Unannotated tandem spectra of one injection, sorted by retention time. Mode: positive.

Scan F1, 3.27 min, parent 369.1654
abundant: [185.071 237.105]
less abundant: [203.081 214.105 184.065 186.055 227.084 186.081 238.108 209.130 195.074 355.265 315.120 267.003 242.092 269.134 208.150 336.196]
low abundance: [215.086 321.199 321.225 166.084 183.102 173.127 283.200 197.069 204.093 217.991 322.219 293.034 183.085 210.050 232.122 276.949 346.205 351.247]

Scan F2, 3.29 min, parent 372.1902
abundant: [372.191]
less abundant: [335.195]
low abundance: [310.192 217.134 256.946 211.047 350.163 307.208 237.106 214.113 218.055 231.134 358.258 180.113 258.937 234.043 322.213 241.014]

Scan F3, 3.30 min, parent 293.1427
abundant: [293.143 273.100]
less abundant: [227.108 274.106 174.079 249.115 203.110 275.110 268.254 274.896 291.159 216.126 202.105 207.049 189.052 286.178 185.018 277.096 206.079 191.028 257.105 202.136 228.118 267.212 232.119 233.084 251.065 258.968 187.014 213.073]
low abundance: [191.085 247.109 276.201 260.166]

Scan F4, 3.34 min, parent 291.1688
abundant: [291.169]
less abundant: [271.085]
low abundance: [277.084 249.084 278.096 243.084 265.128 198.923 270.067 236.127 272.100 271.120 216.126 204.888 271.315]

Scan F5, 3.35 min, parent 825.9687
abundant: [825.967]
less abundant: [822.017]
low abundance: [580.682 627.117 620.767 799.003 473.565 417.686 433.239 393.079 636.872 786.345 637.169 451.156 550.463 669.253 353.145 662.985 808.413 823.013 546.562 475.906 573.040 536.127 445.229 520.200 818.198 583.025 620.674 600.833 657.373 689.313 639.198 424.049 609.111 454.145]

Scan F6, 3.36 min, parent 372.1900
abundant: [372.186]
less abundant: [186.076 250.034 338.010 252.082 183.093 198.057 358.144]
low abundance: [353.189 238.096 283.176 184.093 299.837 228.081 254.127 300.194 357.238 315.099 356.057 319.112 173.126 300.684 196.095]

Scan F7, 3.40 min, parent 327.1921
abundant: [207.151]
less abundant: [193.130 208.151]
low abundance: [232.046 281.008 190.127 223.181 286.883 318.163 285.070 197.167 216.026 243.100 180.138 196.136 226.154 191.121 257.150 316.171]

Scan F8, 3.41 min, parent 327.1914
abundant: [207.150]
less abundant: [180.140 208.153 190.122 225.160 209.159]
low abundance: [193.131 180.164 179.128 293.044 228.061 180.114 325.248 251.120 182.079 243.212 212.112 243.068 310.216 207.950 210.090 209.016 223.175]

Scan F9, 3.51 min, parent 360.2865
abundant: [240.157]
less abundant: [342.274 233.067 258.167 325.264 295.192 214.183 238.219 315.151 227.114 216.141 233.208 214.156 321.127 277.113 303.122 297.189 297.261 337.169 197.179 237.067 262.119 238.075 194.152]
low abundance: [220.082 339.171 215.060 283.087 217.097 196.171 331.182 266.083 324.264 217.123 211.147 232.170]

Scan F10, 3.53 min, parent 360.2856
abundant: [240.159 239.176 216.128]
less abundant: [233.074 174.074 199.112 277.094 324.281 342.276 183.077 239.136 251.084 284.145 268.127 258.166 270.282 325.276 337.169 218.006 231.122 325.224 343.250 228.159 276.107 196.170 299.015 202.098 271.127 328.051 220.818 324.211 305.147 261.027 297.076 322.055 297.249]

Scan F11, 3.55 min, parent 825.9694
abundant: [825.966]
less abundant: [435.119 331.170]
low abundance: [644.982 654.307 689.656 375.212 483.258 621.926 535.112 426.262 557.265 751.772 327.066 787.152 296.960 414.241 564.713 573.199 358.891 458.119 237.105 304.032 437.243 335.093 429.126 633.180 700.227 372.114 411.201 651.155 692.607 716.645 618.110 627.005 701.285]

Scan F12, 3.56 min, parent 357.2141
abundant: [216.123 202.108]
less abundant: [313.205 242.140 199.150 340.222 337.663 324.150 217.128 257.192 323.118 203.121 324.220 255.166 245.146 342.183 284.180 244.146]
low abundance: [215.110 324.119 341.259 325.220 303.151 339.218 346.009 351.183 223.156 265.119 341.228 322.985 342.277 258.170 326.187]

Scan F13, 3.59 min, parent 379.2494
abundant: [359.196 189.043 321.135 305.104 262.124 258.024 361.208 225.064 197.068 246.113 233.068 219.077 325.212 199.963 340.963]
less abundant: [207.115 335.164 322.776 348.227 191.142 325.110 333.164 297.291 247.136 251.081]

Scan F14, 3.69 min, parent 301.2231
abundant: [242.176 284.200]
less abundant: [241.195 175.119 230.104 278.127 205.064]
low abundance: [249.130 243.183 259.190 266.936 290.122 220.171 285.204 183.029 238.729 237.195 188.077]

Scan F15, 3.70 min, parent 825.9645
abundant: [825.970]
low abundance: [822.017 595.141 487.052 692.907 567.268 326.205 265.155 638.047 679.964 823.392 469.176 517.205 637.108 473.991 525.047 691.475 591.185 362.121 651.344 654.786 745.114 599.224 612.050 612.259 631.735 683.987 617.378 760.225 580.040 581.123 649.089 245.114 693.989 824.041 577.985]

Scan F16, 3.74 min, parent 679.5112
abundant: [679.509]
less abundant: [661.508 542.193 462.958 336.233 210.153]
low abundance: [349.126 518.013 543.099 340.219 435.279 568.028 296.236 375.979 466.173 372.061 489.038 497.659 528.732 375.106 660.117 677.332 323.154 538.237 582.262 328.280 479.213 585.275 299.117 341.902 587.361 477.276 446.115 548.319 626.981 529.240]

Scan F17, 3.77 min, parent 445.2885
abundant: [293.144 306.152 284.189 277.025 369.001 177.113 300.923 443.264 261.035 350.146 233.070 298.147 364.126 394.283 270.139 368.666 280.118 349.144 188.960 281.143 261.009 209.125 205.080 251.089 245.107 443.042 225.047]
less abundant: [366.948 405.060 263.051 425.244 443.318 416.143 437.191]

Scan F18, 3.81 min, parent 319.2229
abundant: [240.161]
less abundant: [233.065 194.153 258.171 319.224]
low abundance: [262.123 191.028 277.101 210.141 227.043 260.936 226.156 265.116 271.121 259.136 196.175 317.221 303.116 161.060 199.139 257.002 185.128 222.148 259.182 305.132 259.212 317.183 207.056 277.018 294.206]

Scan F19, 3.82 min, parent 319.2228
abundant: [240.159]
less abundant: [258.169 233.068 210.148 228.161 277.107]
low abundance: [241.164 187.039 194.150 259.171 196.086 174.071 284.186 196.164 195.157 265.070 255.073 232.973 249.956 195.203 235.148 264.216 274.058 288.110]

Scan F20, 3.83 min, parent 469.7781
abundant: [184.101 279.080 306.115 203.066 331.173 327.099 377.189 243.122 284.146 363.214 281.144 300.196 177.112 379.140 380.916 366.170 349.097 409.257 467.315 325.065 222.084 283.104 393.214 284.939 226.200 373.158 425.281 285.140 359.206 258.211]

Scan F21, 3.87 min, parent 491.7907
abundant: [218.096 466.185 195.108 258.173 445.241 410.270 450.118 201.096 319.029 225.096 314.064 359.251 460.082 352.018 202.104 309.185 480.255 411.147 469.238 393.213 329.142 435.190 177.113 310.896 455.264 189.996 373.034 394.210 293.034 465.312]

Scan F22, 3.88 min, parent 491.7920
abundant: [263.867 401.989 330.977 489.294 189.050 227.133 332.184 335.004 469.742 397.894 353.088 230.956 360.125 213.122 224.181 262.127 307.211 389.137 271.162 317.236]
less abundant: [338.945 347.169 367.915 420.997 197.129 349.170 454.218 471.266 490.218 375.195 389.204 366.115 250.191 468.331 450.943 280.109]

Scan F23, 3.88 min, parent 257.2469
abundant: [255.064]
less abundant: [199.074 219.980 182.071 227.072 237.058 213.139 183.044]
low abundance: [207.027 181.061 216.875 228.078 226.061 185.059]

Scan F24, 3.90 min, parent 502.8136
abundant: [291.145 213.106 283.006 389.991 217.089 177.111 411.272 392.100 288.149 387.880 187.109 305.976 306.077 339.221 201.097 333.082 501.261 229.911 370.119]
less abundant: [331.165 330.127 283.111 300.047 305.951 281.193 393.957 479.247 444.098 366.120 469.090 500.246]

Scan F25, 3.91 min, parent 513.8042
abundant: [386.978 449.904 182.080 391.047 221.133 368.972 438.946 416.118 508.753 323.198 482.288 295.073 257.188 350.961 359.268 507.273 229.150 327.142 235.117 356.169 419.217]

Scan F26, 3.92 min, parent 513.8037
abundant: [393.209 330.000 313.096 513.805 323.237 417.305 340.661 273.083 327.139 325.133 442.970 494.233 368.847 353.133 398.166 399.305 235.143 352.051 369.177]
less abundant: [211.088 396.255 433.944 309.009 496.975 203.109 315.153 329.041 380.044 327.108 361.944 471.294 355.009 481.259]

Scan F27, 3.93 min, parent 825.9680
abundant: [825.968]
low abundance: [822.034 299.051 542.621 536.120 179.119 244.128 764.069 703.362 548.244 643.288 314.141 564.981 707.232 398.125 373.082 786.353 624.709 714.857 386.993 443.203 462.102 646.158 694.927 308.962 380.166 523.240 591.623 581.935 430.846 823.361 494.803 817.745 514.934 627.107 267.147]

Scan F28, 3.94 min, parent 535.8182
abundant: [177.109 358.748 481.244 239.150 523.264 283.177 339.169 379.337 427.064 321.257 479.916 371.029 469.755 450.952 331.167 525.329 332.885]
less abundant: [285.068 328.973 341.227 503.236 395.120 225.090]

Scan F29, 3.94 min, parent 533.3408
abundant: [265.170 188.061 366.945 472.040 395.487 401.194 360.097 371.857]
less abundant: [283.179 266.994 221.143 451.496 298.036 219.115 251.079 380.015 431.658 311.114 496.093 243.098 388.159 513.792 196.097 416.803 419.221 296.999 437.232 335.131 406.829 517.073 400.108 235.100 321.177]

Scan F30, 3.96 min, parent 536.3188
abundant: [219.151 483.859 421.212 266.130 368.727 273.125 340.068 369.262 441.111 234.127 367.253 519.064 525.289 306.185 420.230 519.158 371.230 453.959 489.248 412.250 424.916 517.847 168.083 306.164]
less abundant: [328.932 311.189 411.967]

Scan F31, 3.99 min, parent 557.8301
abundant: [177.114 221.139 388.905 235.062 314.161 461.264 392.160 354.974]
less abundant: [365.951 494.893 250.119 499.134 465.697 474.935 278.110 433.195 202.128 178.115 287.108 531.202 244.143 283.981 298.141 452.184 455.909]

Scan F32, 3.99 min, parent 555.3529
abundant: [460.760 341.026 371.141 235.110 215.119 308.807 476.316 177.112 261.045 479.250 303.219 323.062 419.217 438.212 510.891 340.045 453.247 552.276 194.061 374.044 358.178 462.792 366.998 388.901 296.175 404.721 175.088 311.189 521.162 523.148 357.172 553.302]

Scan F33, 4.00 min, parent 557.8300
abundant: [203.124 500.013 273.052 478.736 381.454 276.996 289.153 243.937 324.225 498.200 498.552 228.095 340.240 479.234 229.153 538.204 335.929 262.174 265.163 283.173 260.113 424.839 192.140 239.053 555.335 466.446 480.270 263.141 556.025 544.030]

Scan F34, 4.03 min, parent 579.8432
abundant: [435.227 451.497 463.245 283.171 188.106 221.139 269.061 369.141 225.007 488.180 202.116 427.050 453.155 500.213 272.183 382.156 290.132 578.299 228.183 569.304 222.142 243.101 540.022]

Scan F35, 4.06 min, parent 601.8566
abundant: [392.098 585.158 210.118 486.266 419.256 430.527 288.157 361.036 272.189 433.250 456.029 554.152 538.988 542.206 470.162 199.093 318.933 245.138 219.127 498.488 552.174 232.119 279.132 309.193 193.127 435.093 499.187]

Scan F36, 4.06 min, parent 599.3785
abundant: [177.112 226.024 235.126 242.962]
less abundant: [451.230 312.191 201.110 188.102 496.276 582.196 360.191 538.111 534.192 283.191 371.231 265.102 320.910 254.961 579.370 371.164 468.838 415.123 503.321 353.682 442.130 218.074 323.200 399.183 521.632 537.631]

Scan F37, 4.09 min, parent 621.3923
abundant: [210.119 175.099 265.161 525.311 552.988 490.535 589.198 540.614 200.129 358.147 347.167 360.266 219.132 455.199 586.288 177.125 477.158 244.129 375.195 440.904 222.151]
less abundant: [589.235 444.293 570.304 217.134 423.670 528.240 559.187 320.950 366.979 442.222 433.944]

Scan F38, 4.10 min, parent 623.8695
abundant: [622.028]
less abundant: [420.413]
low abundance: [406.208 404.491 580.313 442.292 410.342 232.128 470.120 343.111 311.185 435.117 479.242 428.903 331.166 360.171 586.380 295.199 475.952 536.495 510.306 211.005 249.060 477.990 453.118 492.989 398.242 597.327 531.312 349.190 311.080 324.205 393.154 396.009 195.035 394.770]

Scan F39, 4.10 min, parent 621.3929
abundant: [372.996 345.183 300.133 527.951 475.135 371.123 293.005 221.147 216.174 440.710 298.177 378.949 369.874 406.024 452.863 357.126 435.227 220.163 302.193 309.187 402.243 619.392 582.405 280.883 585.786 382.820 598.871 605.109 421.168 463.257 287.152]
less abundant: [337.106 351.132 428.917 503.861 619.200]

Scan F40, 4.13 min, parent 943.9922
abundant: [943.996]
less abundant: [451.504 513.034]
low abundance: [730.086 297.188 566.920 432.952 195.079 427.725 313.946 815.244 389.034 922.001 316.144 565.969 817.331 660.622 922.043 851.062 399.186 480.477 742.192 669.720 901.991 547.096 748.361 442.501 754.210 661.694 662.344 709.350 711.130 325.155 700.086 503.223 558.620]

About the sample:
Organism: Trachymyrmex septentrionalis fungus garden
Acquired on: maXis
Study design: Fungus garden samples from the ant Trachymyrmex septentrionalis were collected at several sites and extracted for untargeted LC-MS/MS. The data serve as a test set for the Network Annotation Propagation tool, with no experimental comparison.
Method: C18 reversed phase, ESI, maXis Q-TOF
Material: fungus garden
Extract: dichloromethane/methanol
Dataset: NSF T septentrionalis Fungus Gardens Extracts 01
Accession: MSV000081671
